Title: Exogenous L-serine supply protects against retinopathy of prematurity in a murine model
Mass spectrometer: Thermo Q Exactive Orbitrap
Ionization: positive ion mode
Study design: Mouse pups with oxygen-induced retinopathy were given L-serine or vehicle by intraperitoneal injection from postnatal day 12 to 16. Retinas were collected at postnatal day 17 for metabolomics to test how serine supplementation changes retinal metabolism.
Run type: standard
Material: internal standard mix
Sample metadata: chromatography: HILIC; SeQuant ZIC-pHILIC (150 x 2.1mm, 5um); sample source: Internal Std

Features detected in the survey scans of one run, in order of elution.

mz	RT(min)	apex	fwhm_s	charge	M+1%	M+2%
108.056	1.03	7.0e4	7	-	-	-
155.092	1.03	6.8e4	7	-	-	-
167.092	1.03	6.5e4	8	-	-	-
166.097	1.03	6.5e4	157	-	-	-
117.066	1.03	6.4e4	8	-	-	-
142.061	1.03	6.0e4	7	-	-	-
256.263	1.32	3.8e5	492	-	-	-
250.987	1.34	6.7e4	158	-	-	-
87.056	1.36	7.5e4	5	-	-	-
147.983	1.59	7.3e4	164	-	-	-
338.341	1.68	7.2e4	156	-	-	-
257.266	1.81	6.8e4	469	-	-	-
284.294	1.83	1.7e5	492	-	-	-
103.955	1.90	1.4e5	12	-	-	-
103.955	2.20	1.4e5	26	-	-	-
74.061	2.49	2.0e5	379	-	-	-
98.072	2.51	7.2e5	5	1	3	-
112.087	2.51	3.7e5	5	-	-	-
110.072	2.51	3.6e5	5	1	3	-
97.076	2.51	3.2e5	5	-	-	-
122.071	2.51	2.8e5	5	-	-	-
137.082	2.51	2.1e5	5	-	-	-
140.082	2.51	1.9e5	5	-	-	-
126.066	2.51	1.4e5	5	-	-	-
114.066	2.51	1.4e5	5	-	-	-
136.087	2.51	1.3e5	5	-	-	-
85.077	2.51	1.3e5	86	-	-	-
151.098	2.51	1.2e5	5	-	-	-
113.071	2.51	1.2e5	5	-	-	-
95.061	2.51	1.2e5	5	-	-	-
138.066	2.51	9.4e4	5	-	-	-
154.097	2.51	8.9e4	5	-	-	-
128.082	2.51	8.1e4	5	-	-	-
156.076	2.51	7.7e4	5	-	-	-
109.076	2.51	7.2e4	5	-	-	-
167.092	2.51	6.8e4	5	-	-	-
155.092	2.51	6.8e4	5	-	-	-
111.092	2.51	6.4e4	5	-	-	-
163.097	2.51	5.8e4	5	-	-	-
145.985	2.69	1.6e5	164	-	-	-
121.966	2.69	8.4e4	147	-	-	-
137.082	2.76	1.1e5	6	-	-	-
146.980	2.78	1.8e6	165	-	-	-
144.982	2.80	4.0e6	165	-	-	-
427.042	2.83	2.3e5	11	1	26	51
382.979	2.85	2.4e6	12	-	-	-
384.977	2.85	1.1e6	12	-	-	-
452.321	2.85	6.5e5	10	1	21	3
387.010	2.85	4.2e5	10	1	7	46
307.189	2.85	1.7e5	8	-	-	-
386.973	2.85	1.6e5	13	1	41	-
365.120	2.85	7.5e4	12	-	-	-
376.258	2.87	6.3e6	12	1	19	2
263.980	2.87	3.4e6	12	1	6	39
343.956	2.87	1.0e6	11	-	-	-
383.987	2.87	8.2e5	12	1	11	41
172.115	2.87	7.0e5	10	1	9	4
345.954	2.87	4.3e5	9	1	11	16
329.004	2.87	2.3e5	11	-	-	-
421.316	2.87	2.2e5	9	1	28	-
98.985	2.87	2.0e5	11	-	-	-
308.043	2.87	1.5e5	10	-	-	-
294.206	2.87	1.3e5	9	-	-	-
325.089	2.87	1.2e5	10	-	-	-
327.007	2.87	1.2e5	12	-	-	-
222.953	2.87	1.1e5	12	-	-	-
222.097	2.87	1.1e5	12	-	-	-
297.082	2.87	1.1e5	12	-	-	-
267.974	2.87	1.1e5	13	-	-	-
567.901	2.87	1.0e5	9	-	-	-
128.080	2.87	8.3e4	12	-	-	-
565.903	2.87	8.2e4	9	-	-	-
149.057	2.87	7.6e4	6	-	-	-
331.001	2.87	7.3e4	11	-	-	-
393.285	2.89	8.0e6	12	1	21	2
223.949	2.89	3.3e6	11	1	6	41
321.057	2.89	1.4e6	9	1	11	16
346.942	2.89	4.2e5	13	-	-	-
303.924	2.89	4.1e5	9	-	-	-
128.026	2.89	2.2e5	9	-	-	-
223.063	2.89	2.1e5	12	-	-	-
148.990	2.89	1.8e5	8	-	-	-
305.923	2.89	1.7e5	8	-	-	-
335.278	2.89	1.2e5	12	1	25	-
227.943	2.89	1.1e5	11	-	-	-
272.200	2.89	9.9e4	11	1	27	-
527.869	2.89	9.7e4	9	-	-	-
432.250	2.89	9.7e4	9	-	-	-
184.920	2.89	7.0e4	11	-	-	-
134.060	2.89	6.5e4	8	-	-	-
485.840	2.89	6.0e4	6	-	-	-
128.053	2.92	2.5e7	9	1	6	4
149.023	2.92	2.2e7	9	1	7	-
177.054	2.92	7.2e6	9	1	8	-
342.948	2.92	6.5e6	13	1	3	55
281.026	2.92	4.9e6	9	1	8	14
160.024	2.92	4.4e6	9	1	5	7
223.096	2.92	2.5e6	9	1	11	-
178.035	2.92	1.0e6	9	1	7	8
190.049	2.92	7.9e5	9	1	9	-
121.028	2.92	5.0e5	9	1	6	-
235.968	2.92	4.7e5	9	-	-	-
84.081	2.92	4.7e5	9	-	-	-
352.305	2.92	2.2e5	12	1	20	-
204.087	2.92	1.9e5	12	-	-	-
300.013	2.92	1.8e5	12	-	-	-
338.961	2.92	1.6e5	9	-	-	-
182.922	2.92	1.5e5	13	-	-	-
129.052	2.92	1.5e5	9	-	-	-
327.010	2.92	1.4e5	11	-	-	-
308.279	2.92	1.3e5	11	-	-	-
191.996	2.92	1.3e5	9	-	-	-
221.117	2.92	1.2e5	15	1	18	-
291.252	2.92	1.1e5	11	-	-	-
79.042	2.92	1.1e5	9	-	-	-
525.872	2.92	9.3e4	9	-	-	-
340.957	2.92	8.3e4	11	-	-	-
237.964	2.92	7.9e4	9	-	-	-
174.127	2.92	7.7e4	13	-	-	-
195.065	2.92	7.6e4	11	-	-	-
271.226	2.92	7.4e4	11	-	-	-
235.132	2.92	7.4e4	12	-	-	-
245.078	2.92	6.1e4	9	-	-	-
387.192	2.95	1.3e6	10	1	19	2
286.979	2.95	9.1e5	11	1	11	19
88.037	2.95	3.8e5	10	-	-	-
88.007	2.95	2.8e5	8	-	-	-
300.991	2.95	2.5e5	10	1	15	17
259.981	2.95	2.3e5	12	-	-	-
128.027	2.95	1.7e5	9	-	-	-
396.331	2.95	1.6e5	11	1	22	-
279.061	2.95	1.5e5	10	-	-	-
404.219	2.95	1.5e5	10	1	14	-
151.965	2.95	1.5e5	8	-	-	-
303.916	2.95	1.4e5	12	-	-	-
261.977	2.95	1.2e5	11	-	-	-
80.050	2.95	1.2e5	9	-	-	-
582.936	2.95	1.2e5	8	-	-	-
232.169	2.95	1.1e5	8	-	-	-
89.019	2.95	1.1e5	9	-	-	-
298.930	2.95	1.0e5	10	-	-	-
302.008	2.95	9.3e4	12	-	-	-
282.025	2.95	8.9e4	8	-	-	-
71.991	2.95	8.0e4	11	-	-	-
112.076	2.95	7.6e4	10	-	-	-
69.070	2.95	7.5e4	9	-	-	-
584.933	2.95	7.3e4	11	-	-	-
129.050	2.95	7.1e4	8	-	-	-
171.138	2.95	6.9e4	14	-	-	-
345.948	2.95	6.5e4	17	-	-	-
218.955	2.95	6.4e4	11	-	-	-
151.096	2.95	6.2e4	12	-	-	-
241.062	2.95	5.8e4	6	-	-	-
88.022	2.97	3.3e7	9	1	3	5
119.994	2.97	7.8e6	9	1	2	8
240.995	2.97	7.5e6	9	1	6	17
302.916	2.97	7.2e6	14	1	4	55
195.937	2.97	2.1e6	9	1	3	15
138.004	2.97	1.6e6	9	1	3	8
235.180	2.97	6.1e5	9	1	15	4
228.195	2.97	4.5e5	11	1	14	-
89.021	2.97	2.2e5	9	-	-	-
239.127	2.97	2.1e5	8	1	13	-
241.994	2.97	1.9e5	8	-	-	-
158.154	2.97	1.6e5	12	-	-	-
236.112	2.97	1.2e5	8	-	-	-
72.999	2.97	1.1e5	8	-	-	-
172.169	2.97	1.0e5	9	-	-	-
244.986	2.97	8.4e4	8	-	-	-
544.902	2.97	8.3e4	9	-	-	-
159.065	2.97	8.1e4	8	-	-	-
276.143	2.97	7.0e4	6	-	-	-
306.910	3.00	4.9e5	14	-	-	-
92.037	3.00	3.6e5	778	1	6	-
88.007	3.00	3.1e5	9	-	-	-
279.092	3.00	2.3e5	9	1	20	-
239.030	3.00	1.4e5	9	-	-	-
86.097	3.00	1.2e5	52	-	-	-
277.179	3.00	1.1e5	12	-	-	-
165.054	3.00	9.7e4	9	-	-	-
542.905	3.00	9.2e4	9	-	-	-
500.378	3.00	8.9e4	9	1	40	-
163.075	3.00	6.7e4	9	-	-	-
119.970	3.00	6.5e4	9	-	-	-
187.126	3.00	6.4e4	9	-	-	-
191.146	3.00	6.4e4	9	-	-	-
297.922	3.00	6.1e4	12	-	-	-
167.993	3.03	5.3e5	10	1	5	6
311.184	3.03	1.9e5	9	1	20	-
442.336	3.03	1.7e5	9	1	25	-
161.096	3.03	1.0e5	15	-	-	-
271.981	3.03	7.6e4	9	-	-	-
238.099	3.05	2.6e5	8	1	14	28
177.130	3.05	2.5e5	8	1	11	-
270.944	3.05	1.1e5	8	-	-	-
174.131	3.07	5.2e5	7	1	8	-
149.059	3.07	1.9e5	9	-	-	-
384.294	3.07	1.6e5	8	1	18	-
367.268	3.07	1.3e5	9	-	-	-
217.106	3.07	1.1e5	8	-	-	-
116.053	3.07	1.1e5	8	-	-	-
118.065	3.07	8.7e4	17	-	-	-
140.143	3.09	1.5e5	10	1	8	-
341.040	3.09	9.9e4	9	-	-	-
181.064	3.09	9.7e4	9	1	14	-
139.135	3.12	6.8e5	8	1	7	-
96.081	3.12	2.5e5	9	-	-	-
277.079	3.12	1.3e5	9	1	13	45
207.158	3.14	3.0e5	9	1	9	-
172.096	3.14	9.9e4	9	-	-	-
201.105	3.14	6.8e4	8	-	-	-
309.226	3.16	5.4e5	8	1	13	-
171.149	3.16	4.6e5	9	1	8	-
201.102	3.16	2.1e5	8	1	9	-
163.132	3.16	1.1e5	9	-	-	-
234.133	3.18	2.9e5	8	1	9	-
172.133	3.20	9.6e4	10	1	12	-
231.950	3.20	5.8e4	10	-	-	-
251.184	3.22	7.9e5	8	1	11	-
230.247	3.22	5.8e4	9	-	-	-
109.101	3.25	9.0e4	14	1	8	-
183.101	3.27	2.1e5	7	1	8	-
207.123	3.29	1.1e5	194	1	11	-
73.065	3.31	2.6e5	7	-	-	-
149.117	3.31	9.9e4	7	-	-	-
144.982	3.33	5.4e6	340	1	4	47
233.914	3.33	8.2e5	22	1	4	89
103.955	3.33	1.9e5	20	-	-	-
237.910	3.33	1.4e5	21	1	5	-
105.954	3.33	8.5e4	30	-	-	-
185.128	3.33	7.1e4	5	-	-	-
226.179	3.36	9.7e5	5	1	11	-
244.190	3.36	5.0e5	5	1	10	-
215.978	3.36	1.3e5	9	-	-	-
117.091	3.36	1.2e5	8	-	-	-
198.185	3.36	7.9e4	4	-	-	-
95.086	3.36	6.8e4	33	-	-	-
180.174	3.36	6.1e4	4	-	-	-
91.055	3.36	5.8e4	38	-	-	-
149.023	3.38	9.2e5	5	1	6	2
88.022	3.38	8.6e5	5	-	-	-
189.057	3.38	7.3e5	12	1	5	-
128.053	3.38	6.7e5	5	1	4	-
193.143	3.38	6.4e5	5	1	7	-
304.914	3.38	5.0e5	5	-	-	-
177.054	3.38	2.1e5	5	1	8	-
119.994	3.38	1.7e5	5	-	-	-
393.285	3.38	1.7e5	5	1	19	-
188.037	3.38	1.6e5	8	-	-	-
376.258	3.38	1.5e5	5	1	22	-
240.995	3.38	1.1e5	5	-	-	-
291.070	3.38	1.0e5	9	-	-	-
266.172	3.38	8.9e4	5	-	-	-
349.073	3.38	8.8e4	17	-	-	-
147.010	3.38	8.8e4	9	-	-	-
167.106	3.38	8.3e4	12	-	-	-
223.096	3.38	6.1e4	5	-	-	-
281.026	3.38	6.0e4	5	-	-	-
323.205	3.38	5.9e4	5	-	-	-
229.050	3.40	3.0e5	124	-	-	-
111.092	3.40	1.8e5	13	1	6	-
130.966	3.42	6.0e4	25	-	-	-
117.106	3.42	5.8e4	12	-	-	-
98.072	3.44	4.5e5	5	-	-	-
101.071	3.44	2.6e5	5	-	-	-
73.077	3.44	1.9e5	5	-	-	-
112.087	3.44	1.4e5	5	-	-	-
75.056	3.44	1.4e5	5	-	-	-
87.056	3.44	1.1e5	5	-	-	-
140.082	3.44	9.4e4	5	-	-	-
89.071	3.44	6.5e4	5	-	-	-
190.107	3.47	2.0e5	30	1	8	-
266.105	3.47	1.1e5	57	-	-	-
146.081	3.47	7.9e4	374	-	-	-
189.123	3.49	1.6e5	419	-	-	-
281.047	3.49	1.2e5	42	-	-	-
130.086	3.51	1.6e5	17	1	5	-
263.037	3.53	6.1e4	121	-	-	-
270.941	3.58	5.5e5	13	1	7	36
167.993	3.60	4.9e6	12	1	7	9
156.138	3.60	4.5e5	15	1	8	-
396.901	3.60	1.6e5	13	1	14	51
332.963	3.60	9.1e4	13	1	17	19
98.072	3.64	3.1e5	5	-	-	-
75.056	3.64	8.7e4	5	-	-	-
192.122	3.69	6.9e5	21	1	8	-
136.021	3.69	3.0e5	23	1	6	3
225.947	3.69	1.4e5	15	-	-	-
183.004	3.69	5.8e4	16	-	-	-
114.091	3.75	9.7e5	58	1	5	-
80.050	3.75	2.4e5	16	1	5	-
181.026	3.78	1.3e5	15	1	5	-
192.159	3.78	1.1e5	26	1	10	-
116.064	3.84	5.9e4	39	-	-	-
100.076	3.89	3.6e5	19	-	-	-
103.955	3.93	1.4e5	69	-	-	-
91.030	3.93	6.7e4	712	-	-	-
233.914	3.98	3.9e5	109	-	-	-
235.912	3.98	3.5e5	109	-	-	-
239.148	3.98	9.4e4	32	-	-	-
237.910	3.98	6.8e4	111	-	-	-
98.072	4.07	1.3e6	5	-	-	-
101.071	4.07	6.3e5	5	-	-	-
112.087	4.07	3.3e5	5	-	-	-
140.082	4.07	3.1e5	5	-	-	-
73.077	4.07	3.0e5	5	-	-	-
110.071	4.07	2.8e5	5	-	-	-
84.056	4.07	2.8e5	5	-	-	-
87.056	4.07	2.6e5	5	-	-	-
75.056	4.07	2.5e5	5	-	-	-
97.076	4.07	2.2e5	5	-	-	-
117.066	4.07	2.1e5	7	-	-	-
137.082	4.07	2.1e5	5	-	-	-
102.066	4.07	2.0e5	10	-	-	-
114.066	4.07	1.9e5	5	-	-	-
113.071	4.07	1.9e5	5	-	-	-
122.071	4.07	1.7e5	5	-	-	-
128.082	4.07	1.7e5	5	-	-	-
126.066	4.07	1.3e5	5	-	-	-
89.071	4.07	1.3e5	5	-	-	-
156.076	4.07	1.0e5	7	-	-	-
100.051	4.07	9.9e4	5	-	-	-
103.087	4.07	9.8e4	5	-	-	-
116.082	4.07	9.5e4	5	-	-	-
141.077	4.07	8.9e4	5	-	-	-
81.045	4.07	8.8e4	638	-	-	-
151.098	4.07	8.0e4	8	-	-	-
115.087	4.07	7.4e4	5	-	-	-
154.097	4.07	7.2e4	5	-	-	-
89.035	4.07	7.0e4	7	-	-	-
130.061	4.07	6.5e4	5	-	-	-
153.077	4.07	6.4e4	7	-	-	-
167.092	4.07	6.3e4	8	-	-	-
170.092	4.07	6.0e4	5	-	-	-
382.979	4.11	4.1e5	12	-	-	-
384.977	4.11	2.0e5	11	-	-	-
383.988	4.14	1.1e5	11	1	10	39
109.076	4.16	1.3e5	13	1	5	-
195.122	4.27	2.2e5	25	-	-	-
128.053	4.29	8.6e4	33	1	7	-
320.043	4.31	7.9e4	22	1	13	51
211.097	4.46	1.8e5	26	1	12	-
346.973	4.58	8.8e4	39	-	-	-
206.138	4.58	6.3e4	22	-	-	-
123.055	4.60	1.2e6	17	-	-	-
86.061	4.60	1.0e5	26	-	-	-
151.096	4.66	4.0e5	20	1	6	-
124.059	4.66	6.4e4	16	1	9	-
89.060	4.69	5.9e4	21	-	-	-
160.025	4.71	9.1e4	36	-	-	-
285.051	4.79	2.7e5	37	-	-	-
103.955	4.99	1.4e5	92	-	-	-
73.077	5.10	2.0e5	5	-	-	-
75.056	5.10	1.4e5	5	-	-	-
84.056	5.10	1.2e5	9	-	-	-
87.056	5.10	1.2e5	5	-	-	-
102.066	5.10	1.2e5	5	-	-	-
117.066	5.10	8.7e4	4	-	-	-
98.072	5.12	6.7e5	4	-	-	-
110.071	5.12	3.1e5	5	-	-	-
112.087	5.12	3.0e5	5	-	-	-
122.071	5.12	2.4e5	5	-	-	-
97.076	5.12	2.3e5	5	-	-	-
137.082	5.12	2.1e5	5	-	-	-
140.082	5.12	1.9e5	5	-	-	-
114.066	5.12	1.4e5	5	-	-	-
126.066	5.12	1.3e5	5	-	-	-
113.071	5.12	1.1e5	5	-	-	-
128.082	5.12	1.1e5	4	-	-	-
100.051	5.12	1.0e5	5	-	-	-
95.061	5.12	8.4e4	5	-	-	-
138.066	5.12	8.0e4	5	-	-	-
151.097	5.12	7.9e4	5	-	-	-
154.097	5.12	7.9e4	5	-	-	-
136.087	5.12	7.9e4	5	-	-	-
156.076	5.12	6.8e4	4	-	-	-
153.077	5.12	6.1e4	5	-	-	-
167.092	5.12	6.0e4	5	-	-	-
170.092	5.12	5.9e4	7	-	-	-
79.022	5.19	8.7e4	14	-	-	-
302.916	5.37	8.3e5	27	-	-	-
304.914	5.37	3.8e5	24	-	-	-
98.072	5.40	1.1e6	6	-	-	-
110.071	5.40	5.6e5	6	-	-	-
112.087	5.40	5.6e5	6	-	-	-
124.087	5.40	5.2e5	122	-	-	-
122.071	5.40	4.6e5	6	-	-	-
97.076	5.40	4.0e5	6	-	-	-
137.082	5.40	3.8e5	6	-	-	-
140.082	5.40	3.2e5	6	-	-	-
83.061	5.40	2.6e5	6	-	-	-
99.056	5.40	2.4e5	6	-	-	-
114.066	5.40	2.4e5	6	-	-	-
125.071	5.40	2.3e5	179	-	-	-
126.066	5.40	2.1e5	6	-	-	-
151.097	5.40	1.9e5	7	-	-	-
113.071	5.40	1.9e5	6	-	-	-
100.051	5.40	1.6e5	6	-	-	-
136.087	5.40	1.5e5	6	-	-	-
128.082	5.40	1.5e5	6	-	-	-
